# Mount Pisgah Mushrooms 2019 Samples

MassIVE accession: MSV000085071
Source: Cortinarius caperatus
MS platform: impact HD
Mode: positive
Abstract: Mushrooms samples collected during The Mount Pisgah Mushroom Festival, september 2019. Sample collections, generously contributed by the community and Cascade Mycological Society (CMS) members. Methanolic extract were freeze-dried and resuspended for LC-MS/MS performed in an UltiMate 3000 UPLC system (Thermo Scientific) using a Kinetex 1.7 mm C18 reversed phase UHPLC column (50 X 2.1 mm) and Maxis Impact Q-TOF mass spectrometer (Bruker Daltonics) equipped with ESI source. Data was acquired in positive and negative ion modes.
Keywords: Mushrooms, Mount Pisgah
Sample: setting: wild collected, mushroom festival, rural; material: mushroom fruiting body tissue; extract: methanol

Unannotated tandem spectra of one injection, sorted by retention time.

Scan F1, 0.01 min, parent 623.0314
269.9235 5
289.9311 8
290.9157 5
291.9299 6
329.9457 4
331.9452 11
351.9526 8
393.9626 20
413.9692 12
415.9666 11
455.9821 20
457.9767 7
475.9893 19
477.9872 36
540.0042 100
541.0089 10
558.0161 29
623.0320 95

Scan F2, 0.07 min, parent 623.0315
289.9306 7
331.9427 6
351.9538 6
353.9471 4
393.9623 16
413.9713 10
415.9676 13
455.9822 18
457.9790 4
475.9903 17
477.9847 33
540.0038 86
541.0043 11
558.0137 31
623.0312 100

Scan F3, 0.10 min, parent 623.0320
125.9673 4
289.9333 5
331.9439 7
351.9539 6
393.9643 14
413.9701 10
415.9670 10
455.9816 17
457.9790 6
475.9896 16
477.9857 30
478.9879 5
540.0036 82
541.0061 10
558.0143 27
623.0316 100

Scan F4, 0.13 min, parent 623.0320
289.9323 5
331.9436 8
351.9510 6
353.9474 4
391.9665 4
393.9631 13
413.9710 11
415.9688 8
455.9851 12
457.9799 5
475.9903 16
477.9856 30
540.0044 84
541.0084 9
558.0160 27
559.0137 4
623.0314 100

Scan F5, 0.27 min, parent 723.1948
212.8341 2
226.8491 4
230.8682 7
248.8809 8
381.0701 100
382.0735 17
383.0702 11

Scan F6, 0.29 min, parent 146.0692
69.0041 9
86.0297 100
87.0151 78
104.0445 8
111.0341 8
146.0697 18

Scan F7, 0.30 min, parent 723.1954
230.8695 4
248.8805 4
381.0701 100
382.0730 17
383.0703 11

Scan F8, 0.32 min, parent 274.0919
70.0332 8
72.0497 3
84.0528 3
84.9966 3
112.0592 5
116.0447 9
130.0233 3
130.0677 3
142.9958 7
155.0001 3
158.0740 4
175.0984 27
187.0176 100
188.0242 5
189.0145 4
200.0678 5
215.1184 3
274.0890 14

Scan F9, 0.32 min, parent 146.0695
68.0177 6
69.0018 15
72.0489 3
83.0299 6
84.0152 3
84.0525 7
86.0305 100
87.0149 52
87.0334 7
88.0173 3
102.0099 4
111.0286 14
128.0570 6
146.0694 26

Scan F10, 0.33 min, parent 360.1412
69.0012 6
81.0030 7
84.9990 100
87.0139 6
91.0098 6
97.0002 30
99.0163 7
100.9960 3
103.0108 3
109.0017 24
115.0131 9
127.0141 72
128.0182 3
129.0777 2
145.0263 90
146.0296 5
162.0535 3
163.0393 24

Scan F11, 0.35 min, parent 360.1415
69.0017 6
81.0037 4
84.9990 100
86.0024 4
87.0143 3
91.0105 5
97.0003 37
99.0165 8
103.0122 4
109.0018 21
112.0246 2
115.0133 8
127.0143 68
128.0175 3
136.0381 3
145.0267 85
146.0301 3
163.0387 23

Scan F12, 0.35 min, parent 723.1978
381.0719 100
382.0748 15
383.0730 10

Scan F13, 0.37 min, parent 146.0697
69.0021 9
70.0349 4
73.9745 2
83.0300 6
84.0148 3
84.0506 2
86.0306 100
87.0146 48
88.0184 3
102.0090 5
111.0280 7
146.0701 12

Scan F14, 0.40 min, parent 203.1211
69.0376 7
84.0517 5
84.9994 12
86.0309 6
86.0671 100
87.0693 5
105.0067 9
109.0500 5
114.0285 4
118.0601 3
128.0458 4
132.0205 8
132.0782 5
141.0250 4
142.0328 11
143.0466 7
160.0179 32
178.0302 45

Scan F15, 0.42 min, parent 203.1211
69.0382 9
84.0524 2
84.9995 4
86.0304 3
86.0671 100
87.0698 3
105.0067 9
109.0495 4
114.0291 2
132.0205 10
132.0773 2
141.0256 4
142.0329 8
142.0640 2
143.0453 3
160.0177 23
178.0303 42

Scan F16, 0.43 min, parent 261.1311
83.0302 7
84.0146 41
84.0513 42
84.9989 65
86.0671 89
102.0270 11
130.0257 32
132.0787 9
144.0789 100
147.0535 8
148.0375 17
159.9667 28
187.9642 56
197.1105 10
200.1105 7
212.9983 8
217.9774 12
231.0100 17

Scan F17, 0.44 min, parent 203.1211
69.0384 7
86.0673 100
87.0705 3
105.0065 11
109.0490 3
132.0195 8
132.0783 2
142.0316 2
158.0964 2
160.0179 27
178.0303 45

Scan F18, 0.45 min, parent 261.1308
84.0148 40
84.0512 34
84.9988 86
86.0671 83
102.0281 9
103.0113 8
130.0259 25
132.0779 13
142.0993 15
144.0789 100
145.0819 9
148.0379 16
159.9670 44
187.9642 81
197.1100 12
212.9985 9
217.9776 18
231.0093 30

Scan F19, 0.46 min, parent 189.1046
84.0505 23
85.9784 7
86.0305 8
86.0669 100
87.0718 11
110.9807 7
114.0095 7
117.0306 17
127.0230 6
130.0618 15
132.0204 7
132.0576 66
138.0780 9
144.0616 7
144.0791 7
160.0541 59
169.0375 16
173.0901 7

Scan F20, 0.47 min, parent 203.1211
69.0384 8
70.0333 3
82.0358 3
84.0512 5
86.0671 100
87.0700 3
105.0068 25
114.0674 4
132.0204 23
132.0782 4
133.0034 4
142.0637 15
143.0667 2
160.0178 55
178.0301 100
179.0335 3

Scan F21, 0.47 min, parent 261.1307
84.0149 38
84.0516 20
84.9989 86
86.0672 46
103.0119 9
120.0548 6
130.0251 6
132.0769 15
136.0379 9
142.0998 16
144.0795 51
148.0377 7
159.9670 54
187.9647 100
197.1095 13
212.9982 13
217.9771 16
231.0098 29

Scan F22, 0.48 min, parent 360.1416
69.0020 8
84.0153 7
84.9989 100
86.0670 22
97.0006 41
99.0164 16
109.0018 25
115.0137 14
120.0560 12
127.0144 74
129.0777 10
130.0250 7
145.0261 88
158.0954 13
163.0394 27
166.0646 10
175.0991 10
185.1472 7

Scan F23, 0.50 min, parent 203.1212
86.0672 42
87.0703 2
105.0066 22
132.0200 19
132.0771 5
142.0636 3
156.1176 3
158.0941 4
160.0182 58
178.0300 100
201.0843 2

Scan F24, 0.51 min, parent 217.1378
70.0338 14
72.0492 55
86.0666 20
109.0493 17
116.0451 23
121.0508 10
127.0078 57
141.0247 16
142.0330 48
143.9708 22
155.0058 25
165.0271 68
166.0338 30
183.0391 100
184.0426 14
185.0353 8
187.0166 44
215.0138 40

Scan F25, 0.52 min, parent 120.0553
65.0069 5
77.0076 49
78.0105 6
80.0177 4
91.0249 44
92.0292 5
94.0356 4
95.0196 4
102.0197 15
103.0268 100
104.0298 19
105.0168 35
118.0401 15
120.0552 11

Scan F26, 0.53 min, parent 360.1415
84.9989 100
86.0671 19
97.0007 33
99.0158 14
109.0019 30
115.0124 14
120.0556 21
127.0140 72
129.0773 19
130.0262 11
145.0267 85
147.0539 11
163.0381 21
166.0649 7
183.1026 8
185.1450 9
210.9826 7
246.1393 11

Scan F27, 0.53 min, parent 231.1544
70.0334 16
72.0499 22
74.0292 9
84.0153 10
84.0510 7
84.9992 52
86.0672 92
87.0694 7
104.0794 6
112.0494 8
116.0444 17
152.0861 6
155.9902 8
159.9673 66
172.0781 7
187.9643 100
189.9610 8
212.9981 14

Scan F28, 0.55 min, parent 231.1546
70.0338 10
72.0494 15
74.0295 7
84.0518 6
84.9991 41
86.0674 70
87.0704 5
112.0495 5
116.0451 15
132.0778 4
144.0797 5
152.0866 5
155.9896 7
159.9674 53
160.9712 5
187.9645 100
189.9619 4
212.9985 10

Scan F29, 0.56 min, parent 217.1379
70.0339 14
72.0499 16
86.0667 32
108.0416 13
109.0491 36
116.0447 19
124.0516 12
127.0077 75
141.0252 36
142.0327 100
143.9706 33
155.0057 40
165.0272 56
166.0337 20
183.0394 89
184.0432 13
187.0163 56
215.0138 59

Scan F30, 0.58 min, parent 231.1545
70.0335 8
72.0496 10
74.0285 10
84.0510 4
84.9994 36
86.0672 59
116.0442 11
132.0790 5
141.0801 3
144.0785 4
155.9881 5
159.9672 59
160.9680 3
161.9631 3
187.9642 100
188.9653 5
189.9617 5
212.9973 12

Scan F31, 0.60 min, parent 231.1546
69.0391 4
70.0340 11
72.0492 8
74.0283 6
84.0519 3
84.9991 25
86.0672 44
113.9207 3
116.0447 8
141.9556 4
155.9896 5
159.9670 62
160.9705 3
161.9632 7
187.9642 100
188.9668 3
189.9610 6
212.9981 10

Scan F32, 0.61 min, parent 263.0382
84.0149 7
86.0673 6
125.9760 4
132.0783 3
136.0382 3
155.9892 5
158.0952 4
158.9588 3
159.9671 54
160.9700 4
161.9635 4
187.9644 100
188.9665 6
189.9616 7
212.9977 12
217.9773 21
231.0097 31
232.0120 3

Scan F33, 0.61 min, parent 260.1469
83.0305 13
84.0147 39
86.0672 32
132.0780 14
136.0388 7
138.0141 5
142.0993 5
155.9893 5
158.0956 5
159.9672 60
187.9643 100
196.1267 8
197.1102 16
208.0247 8
212.9990 12
217.9769 17
231.0096 28
242.1349 15

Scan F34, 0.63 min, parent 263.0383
84.0144 6
86.0671 5
125.9756 4
132.0782 3
155.9897 6
158.9596 3
159.9673 54
160.9700 4
161.9637 4
187.9646 100
188.9676 6
189.9614 9
197.1102 3
212.9977 13
217.9771 21
231.0102 32
232.0117 2
233.0061 3

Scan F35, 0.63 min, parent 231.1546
70.0342 6
72.0496 7
74.0283 6
84.9986 26
86.0672 30
116.0449 8
132.0785 3
141.9537 4
155.9886 6
159.9670 74
160.9686 3
161.9639 5
173.0603 2
184.9638 3
187.9648 100
188.9671 5
189.9617 6
212.9973 14

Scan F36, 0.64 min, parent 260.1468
83.0304 11
84.0150 34
86.0671 25
132.0787 15
136.0394 4
138.0141 6
155.9900 4
158.0955 4
159.9670 55
187.9643 100
189.9786 4
196.1268 7
197.1105 15
208.0247 6
212.9987 12
217.9772 19
231.0101 28
242.1345 15

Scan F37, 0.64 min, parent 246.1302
84.0519 8
85.0110 7
86.0668 34
97.9966 19
109.9968 52
113.0816 66
124.0153 17
132.0774 10
138.0690 7
141.0791 100
142.0798 7
155.0951 7
166.0656 48
183.0936 7
185.0893 21
187.0871 15
212.0743 9
231.0963 12

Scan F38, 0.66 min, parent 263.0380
84.0149 7
86.0672 4
125.9765 3
132.0780 2
155.9892 4
158.9586 2
159.9671 54
160.9691 3
161.9640 4
187.9644 100
188.9673 7
189.9617 9
212.9984 11
217.9776 20
231.0095 31
232.0124 2
233.0062 2

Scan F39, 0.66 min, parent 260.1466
83.0310 13
84.0149 34
86.0671 29
125.9765 5
132.0776 15
138.0138 4
155.9892 5
159.9674 59
187.9645 100
188.9670 4
189.9807 4
196.1262 7
197.1104 14
208.0254 6
212.9982 15
217.9766 24
231.0098 30
242.1340 17

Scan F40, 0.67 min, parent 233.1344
72.0499 5
74.0294 9
84.9990 32
86.0032 3
86.0673 29
103.0260 3
120.0558 12
132.0780 6
144.0784 2
155.9894 6
159.9670 93
160.9686 5
161.9627 8
187.9647 100
188.9676 11
189.9613 15
212.9982 10
231.0100 22

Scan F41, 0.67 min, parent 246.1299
84.0513 9
86.0670 36
87.0253 9
88.0106 10
97.9972 14
109.9974 66
113.0814 69
116.0448 9
124.0147 21
132.0787 9
141.0788 100
142.0820 6
158.0749 7
166.0663 56
185.0882 23
187.0903 10
212.0739 11
231.1004 9

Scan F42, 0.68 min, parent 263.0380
84.0148 9
86.0674 5
125.9761 4
129.9532 2
132.0781 3
146.0049 2
155.9896 5
158.9591 3
159.9671 57
160.9688 3
161.9626 4
187.9644 100
188.9668 7
189.9621 8
197.1106 2
212.9980 13
217.9771 21
231.0097 29

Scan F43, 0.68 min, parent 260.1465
83.0305 16
84.0149 45
86.0668 30
125.9768 5
129.0415 4
132.0778 18
136.0382 5
138.0142 5
155.9893 5
159.9672 61
187.9643 100
196.1257 6
197.1104 16
208.0255 6
212.9985 13
217.9770 21
231.0096 30
242.1355 14

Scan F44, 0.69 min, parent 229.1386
69.0378 3
70.0338 15
72.0498 9
84.0516 3
84.9991 17
86.0670 37
110.0455 3
116.0446 17
141.9561 6
155.9906 6
159.9672 73
160.9691 3
173.0605 2
184.9642 4
187.9644 100
188.9674 3
211.0703 4
212.9979 14

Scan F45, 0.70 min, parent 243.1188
83.0307 21
84.0151 76
84.0508 45
85.0000 15
86.0673 100
88.0102 12
105.0069 12
109.9970 35
113.0814 21
116.0420 12
128.0504 14
129.0760 15
141.0796 38
154.0482 10
166.0648 17
178.0654 15
241.0861 13
241.1403 27

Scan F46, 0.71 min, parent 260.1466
83.0308 11
84.0149 75
86.0671 53
102.0273 14
125.9762 7
132.0777 27
136.0377 10
138.0135 14
155.9883 6
159.9670 69
187.9643 100
196.1263 7
197.1106 18
208.0255 15
212.9982 18
217.9765 20
231.0093 27
242.1348 13

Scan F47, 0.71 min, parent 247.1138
84.0503 16
86.0670 87
88.0101 34
109.9971 48
113.0812 45
116.0450 15
118.0399 12
124.0143 17
132.0772 30
141.0784 100
156.0796 19
157.0561 12
166.0654 37
168.0607 22
185.0879 99
186.0910 13
201.1055 25
231.0974 32

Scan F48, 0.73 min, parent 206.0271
105.0063 22
115.0282 2
118.0398 8
132.0204 21
133.0045 3
143.0496 3
144.0574 3
146.0372 5
160.0181 55
161.0208 3
178.0300 100
179.0337 6

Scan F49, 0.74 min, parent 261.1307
84.0146 100
86.0672 60
99.9942 6
102.0275 20
120.0549 5
125.9770 4
132.0779 44
136.0386 7
137.0231 7
158.0949 4
159.9671 38
187.9646 78
197.1102 35
212.9971 11
217.9767 14
231.0104 19
240.9955 5
243.1199 5

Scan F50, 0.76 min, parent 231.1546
69.0381 12
70.0340 29
72.0495 75
73.0540 3
74.0293 8
84.0510 5
84.9990 79
86.0026 5
86.0671 100
87.0702 4
116.0444 27
132.0781 7
144.0784 5
159.9669 6
183.0726 4
187.9640 9
211.0688 4
229.0813 4

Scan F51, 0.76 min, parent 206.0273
105.0065 19
118.0393 7
132.0203 18
133.0041 3
143.0495 3
144.0577 3
146.0368 6
160.0179 53
161.0210 4
178.0300 100
179.0331 7

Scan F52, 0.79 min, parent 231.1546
69.0388 13
70.0335 22
72.0494 86
73.0529 3
84.0157 3
84.0525 3
84.9992 79
86.0037 4
86.0672 100
87.0705 4
116.0450 26
132.0784 7
144.0798 8
173.0602 4
183.0721 9
187.9634 4
211.0727 3
229.0818 3

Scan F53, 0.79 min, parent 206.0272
105.0064 20
118.0396 7
132.0204 19
133.0043 3
143.0500 3
144.0576 2
146.0369 6
160.0179 54
161.0211 3
178.0301 100
179.0333 6
206.0262 2

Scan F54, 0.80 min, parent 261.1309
84.0146 100
84.0518 10
86.0672 83
99.9937 15
102.0278 21
116.0438 8
120.0547 8
126.0129 7
132.0786 39
137.0220 21
156.9663 8
158.0656 6
159.9677 18
187.9646 31
197.1094 26
209.0265 6
212.9983 8
240.9944 25

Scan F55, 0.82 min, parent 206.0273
105.0065 18
118.0397 7
132.0204 20
133.0046 2
143.0497 3
144.0574 3
146.0373 7
160.0180 55
161.0206 3
178.0301 100
179.0334 6
206.0269 2

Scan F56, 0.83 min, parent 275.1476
84.0509 3
86.0668 3
98.0684 15
102.0276 8
110.0699 3
116.0452 6
120.0570 3
128.0825 10
129.0808 4
136.0567 2
140.9914 3
156.1174 4
158.0959 100
159.0997 7
162.0315 3
172.1116 2
185.9852 2
212.9995 4

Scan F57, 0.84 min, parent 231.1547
69.0383 10
70.0333 24
72.0496 63
84.9991 20
86.0670 100
87.0693 3
116.0449 31
132.0776 4
183.0722 6
186.9791 2
211.0706 3

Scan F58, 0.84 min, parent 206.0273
105.0065 19
118.0396 7
132.0206 19
133.0042 2
143.0494 3
144.0571 3
146.0376 6
160.0180 55
161.0211 3
178.0301 100
179.0330 7

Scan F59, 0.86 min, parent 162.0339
77.0095 3
79.0243 3
89.0102 2
100.0467 2
102.0649 2
104.0223 2
105.0069 11
106.0381 12
107.0209 2
116.0239 15
117.0316 11
120.0174 4
132.0197 2
133.0281 27
134.0363 69
135.0389 4
144.0224 11
162.0335 100

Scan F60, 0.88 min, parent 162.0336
77.0093 2
79.0253 3
89.0090 3
102.0625 2
105.0062 8
106.0385 13
107.0226 3
116.0236 8
117.0302 8
118.0337 2
120.0195 3
121.0149 2
132.0200 3
133.0281 25
134.0359 68
135.0397 4
144.0222 6
162.0338 100
